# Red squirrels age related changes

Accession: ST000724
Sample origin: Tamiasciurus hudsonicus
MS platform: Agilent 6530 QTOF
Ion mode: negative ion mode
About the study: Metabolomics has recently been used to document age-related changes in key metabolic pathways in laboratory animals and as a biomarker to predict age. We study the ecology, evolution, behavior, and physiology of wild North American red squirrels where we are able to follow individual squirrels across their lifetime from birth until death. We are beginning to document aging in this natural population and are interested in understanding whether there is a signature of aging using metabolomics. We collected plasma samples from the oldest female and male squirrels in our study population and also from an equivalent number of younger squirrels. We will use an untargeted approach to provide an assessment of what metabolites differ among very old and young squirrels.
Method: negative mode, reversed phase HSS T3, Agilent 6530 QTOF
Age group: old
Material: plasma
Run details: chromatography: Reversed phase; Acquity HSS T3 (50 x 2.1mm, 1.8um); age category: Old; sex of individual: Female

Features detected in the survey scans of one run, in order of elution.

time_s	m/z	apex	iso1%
1078	403.249	7.1e3	30
1078	233.119	1.6e3	-
1078	349.203	1.4e3	-
1078	439.225	1.2e3	-
1079	627.373	1.5e3	53
1081	551.323	4.6e3	37
1082	531.309	3.7e3	34
1082	242.947	1.7e3	-
1084	421.259	2.9e3	-
1084	350.102	1.7e3	-
1084	221.844	1.4e3	-
1085	265.852	1.8e3	-
1085	584.276	1.7e3	41
1086	215.164	1.2e3	-
1087	525.346	1.8e3	43
1087	219.848	1.9e3	-
1087	327.217	1.6e3	22
1088	564.338	1.6e3	40
1088	243.160	3.4e3	15
1089	596.320	5.6e3	27
1089	257.175	1.2e3	-
1089	117.929	1.2e3	-
1090	329.233	1.5e3	-
1090	287.612	1.4e3	-
1091	309.171	1.3e3	-
1092	233.121	1.5e3	-
1093	194.079	1.3e3	-
1094	201.149	1.2e3	-
1094	692.140	3.0e3	43
1094	265.855	1.2e3	-
1095	134.864	1.7e3	-
1095	203.885	1.2e3	-
1095	331.191	2.7e3	28
1095	209.834	1.5e3	-
1097	242.948	1.7e3	-
1097	263.164	1.2e3	-
1098	285.126	7.1e3	20
1098	339.103	5.8e3	24
1098	333.207	3.8e3	31
1098	213.149	2.4e3	23
1099	491.257	1.7e3	40
1099	459.251	1.7e3	-
1099	498.289	3.6e3	-
1101	248.961	1.2e3	-
1102	541.338	4.9e3	33
1102	242.947	1.4e3	-
1102	531.306	1.9e3	-
1103	325.201	1.9e3	-
1103	407.278	1.2e3	-
1104	650.138	5.4e3	37
1104	632.174	3.2e3	49
1104	658.172	2.5e3	45
1104	269.839	1.9e3	-
1104	646.191	1.6e3	43
1105	682.150	5.6e3	43
1105	750.136	2.4e3	39
1105	672.121	2.3e3	34
1105	259.819	1.5e3	-
1106	285.205	1.3e3	-
1107	207.053	1.2e3	-
1108	173.926	1.7e3	-
1108	413.218	1.5e3	-
1108	279.867	1.5e3	-
1108	187.874	1.3e3	-
1109	233.861	1.8e3	-
1109	267.849	1.5e3	-
1109	134.865	2.1e3	-
1109	217.865	2.0e3	-
1109	333.195	1.2e3	-
1110	594.305	2.4e3	40
1110	289.122	1.6e3	-
1110	203.887	1.4e3	-
1110	281.865	1.2e3	-
1110	215.869	2.8e3	-
1110	219.847	2.1e3	-
1110	221.843	1.7e3	-
1110	718.247	1.2e3	36
1110	361.188	1.2e3	27
1111	712.230	1.2e3	50
1111	211.918	1.2e3	-
1111	572.243	7.5e3	29
1111	650.259	4.3e3	47
1111	640.226	2.3e3	31
1111	491.196	1.9e3	-
1111	319.962	1.6e3	-
1111	317.963	1.2e3	-
1112	644.242	3.3e3	54
1113	614.208	1.7e3	44
1113	402.285	1.4e3	-
1114	255.822	4.6e3	-
1114	164.836	2.6e3	-
1114	259.816	1.9e3	-
1114	997.444	1.7e3	68
1114	580.123	1.5e3	-
1114	160.842	7.4e3	-
1114	197.807	5.8e3	-
1114	257.819	4.7e3	-
1114	153.868	1.8e3	-
1114	155.866	1.4e3	-
1115	162.839	6.4e3	-
1115	560.068	6.1e3	40
1115	598.042	6.1e3	27
1115	493.162	5.5e3	37
1115	596.045	5.4e3	34
1115	195.811	4.5e3	-
1115	199.804	2.3e3	-
1115	259.171	1.5e3	-
1115	554.103	1.5e3	-
1115	961.378	1.5e3	56
1115	566.156	1.4e3	37
1115	556.110	1.2e3	43
1115	134.892	3.0e3	-
1115	459.201	2.8e3	28
1115	565.160	2.8e3	-
1115	457.185	1.6e3	32
1115	525.171	1.3e3	-
1115	136.892	1.2e3	-
1116	571.177	3.1e3	-
1116	413.219	2.0e3	-
1116	561.143	1.6e3	-
1116	594.304	1.8e3	43
1117	671.292	1.2e3	-
1117	267.113	3.4e3	25
1117	639.162	1.2e3	-
1118	170.870	1.4e3	-
1119	219.848	2.1e3	-
1120	203.885	1.4e3	-
1120	187.874	1.2e3	-
1120	215.869	2.7e3	-
1120	201.889	2.0e3	-
1120	265.852	1.9e3	-
1120	125.873	1.5e3	-
1120	190.931	1.3e3	-
1121	215.165	6.9e3	14
1121	279.867	1.8e3	-
1122	311.222	1.3e3	-
1123	496.235	1.6e3	-
1123	281.864	1.2e3	-
1124	134.865	1.7e3	-
1124	267.848	1.2e3	-
1126	541.339	4.6e3	39
1126	333.194	2.3e3	19
1126	475.285	2.3e3	40
1126	531.309	1.7e3	-
1126	673.306	1.7e3	42
1126	345.193	1.5e3	-
1126	468.276	2.8e3	35
1126	433.188	2.5e3	23
1127	504.251	1.6e3	-
1127	321.077	1.3e3	-
1128	201.889	1.6e3	-
1130	207.052	1.3e3	-
1131	134.865	1.8e3	-
1131	333.205	1.4e3	-
1131	411.204	3.0e3	-
1131	475.285	2.1e3	-
1131	327.217	1.7e3	27
1132	343.248	1.8e3	27
1132	309.204	1.3e3	-
1132	351.217	1.2e3	-
1133	373.203	1.4e3	-
1133	333.207	2.3e3	21
1134	627.375	2.6e3	48
1134	457.228	1.2e3	-
1134	287.609	1.4e3	-
1135	269.840	1.8e3	-
1136	134.892	2.2e3	-
1136	190.928	1.9e3	-
1136	311.222	1.4e3	-
1137	213.150	1.4e3	-
1137	395.209	1.3e3	37
1137	215.867	1.7e3	-
1137	255.159	1.2e3	-
1138	331.249	3.2e3	19
1140	646.343	1.2e3	30
1141	266.104	2.5e3	-
1141	553.302	1.3e3	54
1141	475.286	3.1e3	27
1143	221.842	1.4e3	-
1144	255.822	2.2e3	-
1144	433.188	2.8e3	25
1144	609.332	1.7e3	32
1144	627.286	1.7e3	63
1145	583.218	1.3e3	-
1146	136.894	1.2e3	-
1146	371.207	6.6e3	26
1146	393.265	3.1e3	30
1147	464.302	5.3e3	33
1147	343.247	1.3e3	-
1147	417.231	1.3e3	-
1147	146.936	1.2e3	-
1148	399.204	1.6e3	37
1148	117.928	1.4e3	-
1148	242.946	1.9e3	-
1148	134.865	1.8e3	-
1151	271.835	1.3e3	-
1152	395.208	3.8e3	27
1152	452.300	1.4e3	-
1152	525.341	1.3e3	-
1152	610.267	1.2e3	43
1152	387.286	4.1e3	26
1152	221.844	1.2e3	-
1154	333.207	2.9e3	23
1154	343.249	1.4e3	31
1154	279.866	1.5e3	-
1155	280.622	1.2e3	-
1156	313.237	1.2e3	-
1156	329.234	4.3e3	22
1157	435.203	7.9e3	29
1157	423.275	4.0e3	25
1157	371.207	7.3e3	21
1158	239.068	2.9e3	20
1159	242.946	1.9e3	-
1161	146.936	1.3e3	-
1161	257.176	2.9e3	16
1162	471.242	3.6e3	39
1162	233.864	1.2e3	-
1165	563.163	2.5e3	-
1165	965.412	1.9e3	67
1165	854.526	1.6e3	58
1165	955.384	1.3e3	54
1165	261.185	1.3e3	-
1165	573.193	5.8e3	28
1165	567.176	3.5e3	-
1165	459.201	2.0e3	27
1165	568.172	1.7e3	39
1165	582.141	1.5e3	39
1165	527.188	1.3e3	-
1166	399.203	3.3e3	25
1166	641.180	1.8e3	43
1166	589.159	1.2e3	29
1166	631.150	1.5e3	-
1168	315.196	3.3e3	-
1169	333.207	3.3e3	24
1169	251.130	2.8e3	-
1171	405.264	2.4e3	34
1171	299.142	1.2e3	-
1172	627.374	1.7e3	-
1173	269.838	1.4e3	-
1173	235.858	1.2e3	-
1173	546.297	1.3e3	-
1174	556.326	6.5e3	34
1174	517.254	1.4e3	-
1174	335.222	2.8e3	20
1174	221.946	2.7e3	-
1174	279.865	1.2e3	-
1176	180.973	3.0e3	-
1176	145.928	1.5e3	-
1176	611.346	1.3e3	48
1177	215.165	5.1e3	16
1177	553.303	1.7e3	40
1178	301.202	1.6e3	-
1178	453.208	1.6e3	28
1178	136.891	1.2e3	-
1178	417.229	5.4e3	-
1178	580.324	2.1e3	34
1178	453.205	1.7e3	27
1179	485.217	1.8e3	34
1179	219.848	1.4e3	-
1180	411.202	4.3e3	-
1180	578.310	3.9e3	31
1181	995.657	1.8e3	61
1181	604.202	1.2e3	39
1181	110.976	1.6e3	-
1183	311.222	4.7e3	19
1183	309.207	2.5e3	-
1184	317.212	1.4e3	-
1187	375.203	4.7e3	22
1187	243.196	4.7e3	16
1187	523.328	3.9e3	47
1187	215.871	1.5e3	-
1187	136.891	1.4e3	-
1187	146.937	1.3e3	-
1187	175.019	1.2e3	-
1188	219.848	1.3e3	-
1188	513.298	1.3e3	-
1188	479.194	1.3e3	-
1190	289.122	1.8e3	54
1191	233.154	5.3e3	21
1191	173.926	1.7e3	-
1191	313.238	1.5e3	-
1191	578.310	4.3e3	31
1191	395.208	3.3e3	33
1191	239.164	3.0e3	23
1192	417.320	1.7e3	-
1192	235.858	1.2e3	-
1192	233.861	1.5e3	-
1196	267.195	1.2e3	-
1198	433.259	2.7e3	30
1198	621.363	2.0e3	-
1198	483.241	1.3e3	-
1199	580.326	4.4e3	28
1199	418.260	1.6e3	-
1199	581.325	1.5e3	28
1199	345.169	1.3e3	-
1199	335.222	1.4e3	-
1200	417.228	1.7e3	-
1200	146.936	1.2e3	-
1200	415.197	1.7e3	30
1201	614.232	1.7e3	49
1201	604.203	4.4e3	36
1201	651.484	2.9e3	42
1201	542.333	2.4e3	32
1201	827.554	2.3e3	52
1201	640.180	2.3e3	35
1201	110.976	1.7e3	-
1201	517.510	1.6e3	-
1201	516.521	1.4e3	-
1201	300.068	1.4e3	-
1202	611.292	2.4e3	41
1202	624.262	1.9e3	65
1202	251.132	1.2e3	-
1203	136.892	1.6e3	-
1204	495.260	1.3e3	-
1207	578.309	2.4e3	35
1207	162.839	1.9e3	-
1208	377.196	1.3e3	-
1208	233.861	1.8e3	-
1208	345.184	1.5e3	-
1209	430.315	1.4e3	34
1209	580.326	1.2e3	34
1210	257.819	1.6e3	-
1210	281.864	1.2e3	-
1211	437.219	4.9e3	29
1211	255.823	1.9e3	-
1211	566.277	4.3e3	-
1211	438.218	1.3e3	-
1212	215.869	1.8e3	-
1212	217.865	1.4e3	-
1212	165.895	1.2e3	-
1213	119.908	2.0e3	-
1213	269.839	1.6e3	-
1213	556.250	1.5e3	33
1213	279.867	1.4e3	-
1213	257.176	1.2e3	-
1213	163.897	2.6e3	-
1213	362.197	1.7e3	39
1213	219.848	1.3e3	-
1213	235.858	1.2e3	-
1214	277.145	5.6e3	20
1214	391.285	2.8e3	-
1214	567.286	1.6e3	-
1214	379.211	1.5e3	37
1214	335.221	1.4e3	-
1214	207.053	1.3e3	-
1215	347.201	1.6e3	-
1216	299.986	2.2e3	-
1216	271.834	1.5e3	-
1217	471.258	2.6e3	29
1217	301.984	2.1e3	-
1217	201.889	1.7e3	-
1217	209.834	1.2e3	-
1218	580.325	1.3e3	45
1218	243.197	1.6e3	-
1219	265.855	1.2e3	-
1220	215.164	1.4e3	-
1220	611.380	7.5e3	42
1221	413.218	2.1e3	31
1221	383.186	1.5e3	-
1221	146.937	1.2e3	-
1221	679.364	1.2e3	31
1221	136.892	1.3e3	-
1222	242.947	1.8e3	-
1222	283.192	1.6e3	-
1222	288.620	5.4e3	-
1222	447.259	2.0e3	27
1222	454.298	1.3e3	-
1223	397.223	2.9e3	28
1223	134.865	1.6e3	-
1223	413.223	1.5e3	-
1225	453.210	5.2e3	25
1225	449.218	2.9e3	29
1225	521.199	1.4e3	32
1225	443.184	2.1e3	-
1226	271.192	2.7e3	25
1226	221.155	5.1e3	18
1226	257.132	1.6e3	-
1227	164.926	2.1e3	-
1228	315.197	1.3e3	34
1230	174.956	7.7e3	-
1230	475.306	2.6e3	29
1230	242.947	1.6e3	-
1232	465.213	5.2e3	31
1232	279.197	5.2e3	19
1232	455.183	2.2e3	25
1232	317.213	2.0e3	-
1232	433.200	1.7e3	-
1232	533.199	1.5e3	-
1232	219.847	1.2e3	-
1233	627.375	1.4e3	49
1234	485.261	1.4e3	28
1235	475.269	5.7e3	30
1235	543.256	1.7e3	-
1236	580.326	1.7e3	45
1236	604.326	1.2e3	-
1236	178.975	1.2e3	-
1237	317.211	2.5e3	25
1237	531.299	1.5e3	-
1237	623.376	1.3e3	33
1237	389.218	3.0e3	-
